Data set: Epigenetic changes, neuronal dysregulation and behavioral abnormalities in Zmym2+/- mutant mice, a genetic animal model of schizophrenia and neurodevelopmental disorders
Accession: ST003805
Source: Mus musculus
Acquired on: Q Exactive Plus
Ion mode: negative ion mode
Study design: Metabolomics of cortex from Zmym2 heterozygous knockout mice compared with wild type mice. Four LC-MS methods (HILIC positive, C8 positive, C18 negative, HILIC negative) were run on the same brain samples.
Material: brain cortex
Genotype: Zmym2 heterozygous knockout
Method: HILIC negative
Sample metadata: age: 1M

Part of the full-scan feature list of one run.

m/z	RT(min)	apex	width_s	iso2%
346.064	2.19	1.7e5	11	-
95.997	2.20	3.3e5	1	-
131.035	2.20	3.2e5	4	-
109.041	2.21	8.5e5	6	-
73.030	2.21	3.3e5	1	-
76.970	2.21	1.4e6	2	-
101.024	2.21	1.2e6	2	-
114.031	2.21	4.2e5	6	-
123.056	2.21	2.5e5	2	-
215.033	2.22	2.4e5	25	-
239.078	2.22	6.1e5	13	-
97.004	2.22	3.6e5	4	-
157.037	2.23	1.3e6	7	-
76.970	2.24	1.4e6	1	-
155.010	2.24	1.2e6	7	-
97.988	2.24	1.0e6	2	-
75.009	2.24	1.2e5	5	-
101.024	2.25	1.2e6	1	-
302.073	2.25	1.0e6	13	-
113.025	2.25	7.7e5	10	-
108.996	2.25	7.6e5	7	-
149.046	2.25	7.1e5	14	-
275.054	2.25	5.9e5	13	-
73.030	2.25	3.6e5	3	-
277.051	2.25	2.2e5	11	-
122.976	2.25	1.7e5	18	-
221.067	2.25	1.6e5	12	-
131.035	2.25	3.5e5	6	-
95.997	2.25	3.3e5	3	-
71.014	2.26	6.9e5	5	-
173.958	2.27	6.8e5	9	-
130.087	2.27	1.8e5	23	-
97.988	2.28	1.1e6	4	-
101.024	2.28	9.6e5	2	-
123.056	2.28	2.1e5	3	-
95.997	2.28	3.5e5	3	-
73.030	2.31	3.3e5	3	-
75.009	2.32	1.2e5	4	-
73.030	2.33	3.0e5	1	-
76.970	2.33	1.5e6	7	-
90.986	2.33	4.4e5	15	-
95.997	2.33	3.3e5	2	-
155.010	2.35	1.2e6	9	-
97.988	2.35	1.0e6	3	-
73.030	2.35	2.7e5	2	-
95.997	2.35	3.3e5	3	-
101.024	2.36	4.2e5	1	-
153.031	2.36	9.2e5	8	-
127.015	2.36	1.2e5	10	-
76.970	2.37	1.4e6	6	-
89.024	2.39	7.1e5	1	-
97.988	2.39	9.7e5	2	-
170.960	2.39	2.1e5	49	-
136.937	2.39	1.7e5	22	-
89.024	2.40	7.9e5	5	-
94.981	2.40	7.2e5	17	-
121.030	2.42	5.7e5	2	-
97.988	2.42	9.7e5	1	-
130.087	2.42	2.4e5	3	-
126.003	2.42	1.3e5	27	-
101.024	2.43	3.3e5	3	-
208.069	2.43	2.2e5	35	-
305.082	2.44	2.2e5	7	-
299.063	2.44	1.5e5	43	-
97.988	2.44	1.0e6	3	-
95.997	2.44	3.6e5	7	-
73.030	2.44	3.1e5	5	-
267.036	2.44	1.7e5	43	-
121.030	2.45	7.9e5	5	-
129.019	2.46	1.6e5	5	-
202.054	2.46	1.4e5	47	-
175.051	2.46	1.3e5	26	-
119.017	2.47	6.5e5	43	-
293.176	2.47	6.2e5	6	-
193.054	2.47	4.8e5	48	-
177.047	2.47	1.4e5	40	-
76.970	2.48	1.4e6	3	-
101.024	2.48	3.0e5	3	-
73.030	2.48	3.0e5	2	-
221.155	2.48	2.2e5	6	-
236.106	2.48	2.1e5	8	-
94.981	2.48	6.6e5	1	-
738.511	2.49	1.6e5	4	-
746.516	2.49	6.6e5	4	28
73.030	2.49	3.2e5	4	-
285.047	2.50	6.7e5	43	-
176.043	2.50	8.5e5	14	-
208.073	2.50	3.8e5	35	-
722.516	2.50	2.9e5	4	18
742.542	2.50	1.2e5	4	-
241.093	2.51	1.4e5	7	-
97.988	2.51	9.3e5	4	-
173.958	2.51	7.6e5	12	-
716.527	2.51	1.5e5	4	22
728.563	2.51	1.3e5	4	-
94.981	2.52	7.5e5	3	-
342.113	2.52	1.2e5	12	-
131.091	2.52	2.6e5	2	-
726.548	2.52	1.3e5	4	-
173.958	2.53	8.0e5	1	-
95.997	2.53	3.0e5	3	-
341.110	2.54	8.1e5	12	-
404.105	2.54	6.3e5	5	-
174.955	2.54	6.2e5	36	-
377.086	2.54	4.5e5	6	-
246.941	2.54	3.6e5	10	-
700.532	2.54	2.5e5	4	-
187.973	2.54	4.8e5	47	-
136.937	2.54	1.7e5	4	-
188.971	2.55	3.6e5	47	-
156.952	2.55	1.2e5	28	-
98.025	2.55	1.2e5	7	-
94.981	2.55	7.8e5	5	-
156.944	2.55	6.7e5	44	-
276.943	2.55	1.3e5	7	-
379.083	2.55	1.2e5	6	-
173.958	2.56	8.7e5	4	-
90.986	2.56	3.5e5	8	-
155.947	2.56	9.9e5	43	-
146.966	2.56	8.4e5	6	-
73.030	2.56	3.0e5	2	-
254.961	2.56	1.8e5	7	-
232.925	2.57	1.3e6	9	-
292.892	2.57	4.0e5	7	-
253.021	2.57	3.8e5	43	-
233.924	2.57	2.0e5	9	-
234.922	2.57	1.4e5	8	-
174.962	2.57	1.3e5	29	-
125.024	2.59	3.2e5	2	-
130.062	2.60	3.1e5	2	-
122.976	2.60	2.1e5	6	-
95.997	2.60	3.1e5	2	-
99.009	2.60	3.0e5	2	-
76.970	2.61	1.2e6	6	-
101.024	2.61	4.2e5	7	-
130.082	2.62	2.9e5	3	-
97.029	2.62	1.9e5	2	-
94.981	2.63	6.2e5	6	-
73.029	2.63	3.3e5	3	-
130.091	2.63	3.3e5	7	-
129.019	2.64	2.6e5	3	-
136.937	2.64	1.7e5	5	-
75.009	2.64	1.7e5	6	-
101.024	2.64	7.2e5	2	-
212.091	2.64	5.1e5	7	-
113.024	2.65	3.3e5	3	-
261.059	2.65	1.4e5	5	-
99.009	2.65	8.8e5	3	-
179.043	2.65	3.5e5	6	-
152.044	2.65	2.1e5	8	-
212.066	2.66	5.2e5	27	-
97.988	2.66	8.4e5	3	-
97.029	2.66	4.9e5	2	-
188.021	2.66	1.7e5	11	-
179.041	2.66	1.5e5	5	-
95.997	2.67	3.2e5	6	-
71.014	2.67	4.1e5	2	-
166.029	2.67	3.0e5	7	-
382.136	2.67	2.3e5	10	-
221.013	2.67	1.1e6	12	-
101.024	2.67	9.9e5	3	-
179.045	2.67	4.7e5	4	-
131.084	2.67	3.3e5	4	-
172.992	2.67	1.4e5	4	-
289.073	2.67	1.2e5	7	-
215.033	2.68	1.3e6	7	33
310.151	2.68	1.2e6	5	-
179.048	2.68	1.2e6	4	-
97.029	2.68	4.9e5	1	-
122.976	2.68	3.4e5	16	-
283.139	2.68	2.0e5	5	-
89.024	2.69	9.8e5	39	-
129.019	2.69	5.1e5	3	-
75.009	2.69	2.0e5	3	-
179.080	2.69	1.6e5	5	-
452.140	2.70	1.5e5	5	-
359.120	2.70	7.0e5	6	-
433.297	2.70	3.7e5	11	-
165.034	2.70	3.3e5	12	-
99.009	2.70	1.5e6	3	-
85.030	2.70	9.4e5	11	-
113.025	2.70	5.8e5	11	-
97.029	2.70	5.8e5	1	-
179.032	2.70	2.3e5	7	-
95.014	2.70	2.1e5	6	-
284.111	2.70	1.8e5	7	-
111.009	2.70	1.6e5	7	-
131.066	2.71	5.8e5	2	-
441.253	2.71	1.3e5	2	-
179.287	2.71	6.1e5	5	-
71.014	2.71	5.0e5	3	-
472.179	2.71	4.5e5	8	-
397.227	2.71	2.1e5	3	-
131.035	2.71	1.5e5	10	-
162.049	2.72	1.3e6	11	-
178.823	2.72	8.1e5	11	-
241.082	2.72	2.1e5	9	-
381.232	2.72	1.2e5	3	-
366.110	2.72	4.6e5	9	-
160.033	2.72	1.4e5	5	-
437.169	2.72	1.3e5	5	-
177.041	2.73	1.2e6	15	-
97.030	2.73	5.9e5	7	-
94.981	2.73	4.5e5	7	-
179.292	2.73	2.6e5	10	-
589.218	2.73	2.2e5	5	-
130.056	2.74	1.6e5	2	-
83.014	2.74	3.7e5	10	-
128.072	2.74	2.7e5	8	-
97.988	2.75	9.4e5	5	-
284.117	2.75	7.0e5	18	-
436.166	2.75	6.3e5	9	-
71.014	2.75	5.5e5	5	-
265.103	2.75	4.2e5	16	-
129.019	2.75	5.9e5	8	-
337.206	2.75	1.7e5	2	-
143.035	2.75	3.9e5	10	-
105.019	2.75	2.6e5	16	-
353.201	2.76	3.8e5	3	-
225.062	2.76	2.7e5	9	-
126.028	2.76	2.1e5	8	-
179.064	2.76	1.2e6	11	-
240.081	2.76	9.7e5	11	-
73.030	2.76	5.1e5	10	-
75.009	2.76	2.5e5	5	-
179.081	2.76	2.0e5	8	-
323.190	2.76	1.8e5	3	-
101.024	2.77	1.1e6	8	-
459.295	2.77	1.9e5	3	-
284.268	2.77	1.2e5	4	-
310.126	2.77	3.9e5	8	-
116.035	2.77	2.9e5	13	-
147.030	2.77	1.5e5	3	-
309.175	2.78	4.3e5	3	-
131.059	2.79	2.6e5	9	-
528.310	2.80	1.2e6	4	7
747.521	2.80	3.2e5	3	-
464.316	2.80	2.4e5	4	-
677.333	2.80	1.2e5	4	-
142.023	2.80	1.2e5	8	-
131.066	2.80	9.2e5	6	-
364.232	2.80	6.4e5	15	-
130.067	2.80	1.6e5	5	-
179.083	2.80	1.4e5	7	-
179.050	2.81	9.0e5	2	-
179.067	2.81	6.9e5	10	-
299.088	2.81	4.2e5	17	-
430.149	2.81	1.4e5	10	-
293.177	2.81	4.3e5	6	-
283.030	2.81	2.6e5	10	-
129.918	2.81	1.3e5	9	-
462.300	2.82	6.3e5	4	-
299.109	2.82	1.3e5	4	-
97.988	2.83	9.3e5	2	-
279.164	2.83	3.1e5	3	-
89.037	2.83	2.8e5	11	-
436.284	2.83	5.1e5	4	-
113.055	2.83	1.9e5	10	-
453.282	2.84	5.5e5	5	-
434.238	2.84	1.7e5	3	-
476.279	2.84	1.5e5	4	-
95.997	2.84	4.1e5	10	-
390.269	2.84	2.2e5	3	-
261.132	2.85	3.8e5	7	-
113.025	2.85	2.2e5	2	-
98.025	2.85	1.8e5	26	-
450.263	2.85	1.7e5	4	-
410.238	2.85	8.1e5	4	-
168.990	2.85	3.4e5	4	-
392.202	2.85	3.4e5	8	-
97.028	2.85	2.9e5	8	-
75.009	2.85	1.9e5	7	-
130.067	2.85	1.3e5	2	-
279.127	2.85	1.2e5	3	-
97.988	2.86	1.1e6	5	-
76.970	2.86	8.8e5	8	-
654.342	2.86	1.6e5	5	-
363.241	2.86	1.4e5	3	-
149.995	2.86	2.3e5	16	-
388.253	2.87	3.6e5	4	-
362.238	2.87	4.8e5	3	-
94.981	2.89	5.9e5	3	-
451.284	2.89	4.8e5	4	-
76.970	2.89	9.5e5	2	-
73.030	2.89	3.0e5	5	-
435.289	2.90	1.0e6	3	-
95.996	2.90	4.3e5	2	-
449.268	2.91	3.4e5	3	-
339.200	2.91	2.4e5	3	-
291.200	2.91	1.9e5	3	-
241.092	2.91	8.8e5	17	-
94.981	2.91	7.1e5	4	-
89.044	2.92	1.2e6	2	-
118.993	2.92	2.5e5	20	-
277.185	2.92	2.1e5	3	-
99.009	2.92	1.6e5	6	-
325.185	2.93	5.4e5	4	-
433.273	2.93	3.8e5	3	-
407.258	2.93	1.4e6	4	4
423.252	2.93	7.3e5	3	-
95.997	2.94	3.9e5	2	-
249.977	2.94	2.4e5	19	-
173.009	2.94	2.1e5	27	-
97.988	2.94	1.1e6	2	-
76.970	2.94	9.2e5	2	-
198.075	2.94	1.2e5	5	-
453.106	2.94	3.6e5	5	-
390.255	2.94	1.3e5	9	-
421.237	2.95	1.3e5	3	-
173.018	2.95	3.3e5	9	-
311.169	2.96	5.5e5	4	7
174.059	2.96	1.5e5	20	-
97.988	2.97	1.2e6	2	-
281.143	2.97	4.7e5	4	-
197.030	2.97	1.3e5	9	-
95.997	2.97	4.2e5	2	-
297.154	2.97	2.1e5	4	-
94.981	2.98	5.5e5	1	-
285.047	2.98	4.0e5	12	-
215.040	2.99	9.4e5	10	-
188.971	2.99	2.4e5	11	-
169.963	2.99	2.2e5	10	-
188.021	2.99	2.0e5	8	-
200.990	2.99	4.6e5	12	-
152.044	2.99	2.8e5	11	-
73.030	2.99	2.8e5	2	-
393.085	2.99	1.8e5	4	-
233.924	2.99	1.3e5	9	-
76.970	3.00	1.2e6	3	-
187.973	3.00	3.4e5	13	-
90.986	3.00	2.7e5	17	-
557.301	3.00	1.3e5	3	-
97.988	3.00	1.3e6	3	-
451.091	3.01	2.5e5	6	-
155.947	3.01	8.8e5	11	-
367.359	3.01	3.1e5	4	-
112.052	3.02	1.2e6	8	-
75.009	3.02	1.5e5	1	-
158.912	3.02	8.5e5	165	-
122.976	3.02	2.3e5	3	-
76.970	3.03	1.0e6	6	-
173.958	3.03	7.9e5	12	5
95.997	3.03	4.6e5	2	-
253.021	3.03	3.2e5	12	-
170.960	3.03	1.4e5	9	-
134.000	3.03	3.7e5	81	-
114.056	3.04	1.1e6	2	-
160.912	3.04	7.0e5	68	-
94.981	3.04	6.3e5	6	-
365.343	3.04	4.9e5	4	-
73.029	3.04	2.8e5	4	-
156.944	3.04	5.5e5	12	-
136.937	3.04	1.8e5	8	-
140.012	3.04	1.3e5	5	-
97.988	3.04	1.5e6	4	-
183.018	3.04	2.4e5	18	-
127.015	3.04	1.6e5	13	-
128.035	3.05	6.3e5	2	-
339.328	3.05	3.6e5	4	-
184.025	3.05	1.7e5	19	-
435.137	3.05	2.9e5	7	-
246.941	3.05	2.0e5	7	-
124.995	3.05	1.5e5	12	-
321.244	3.05	1.4e5	4	-
366.347	3.05	1.2e5	4	-
112.986	3.06	4.6e5	3	-
364.088	3.06	2.8e5	5	-
150.042	3.07	7.5e5	4	-
146.082	3.07	5.1e5	8	-
128.035	3.07	1.1e6	1	-
355.265	3.07	7.9e5	3	-
334.284	3.07	1.9e5	4	-
156.013	3.07	1.3e5	8	-
359.296	3.08	9.8e5	3	-
341.109	3.08	1.6e5	8	-
367.063	3.08	1.5e5	2	-
195.139	3.08	1.4e6	3	-
337.312	3.08	1.4e6	4	4
239.129	3.08	1.2e6	4	-
482.120	3.08	9.3e5	8	-
333.280	3.08	7.9e5	4	-
357.280	3.08	5.6e5	4	-
501.198	3.08	2.6e5	3	-
220.119	3.08	1.4e5	5	-
409.237	3.09	9.3e5	3	-
311.296	3.09	6.6e5	4	-
555.274	3.09	4.5e5	4	-
509.289	3.09	4.2e5	5	-
330.243	3.09	4.2e5	4	-
335.296	3.09	3.1e5	3	-
412.211	3.09	2.5e5	2	-
480.285	3.09	1.8e5	3	-
229.196	3.09	5.1e5	4	-
230.200	3.09	1.5e5	3	-
81.810	3.10	2.7e5	3	-
196.143	3.10	2.1e5	3	-
297.223	3.10	2.1e5	4	-
326.658	3.10	5.4e5	4	-
102.056	3.10	4.1e5	7	-
191.181	3.10	2.7e5	3	-
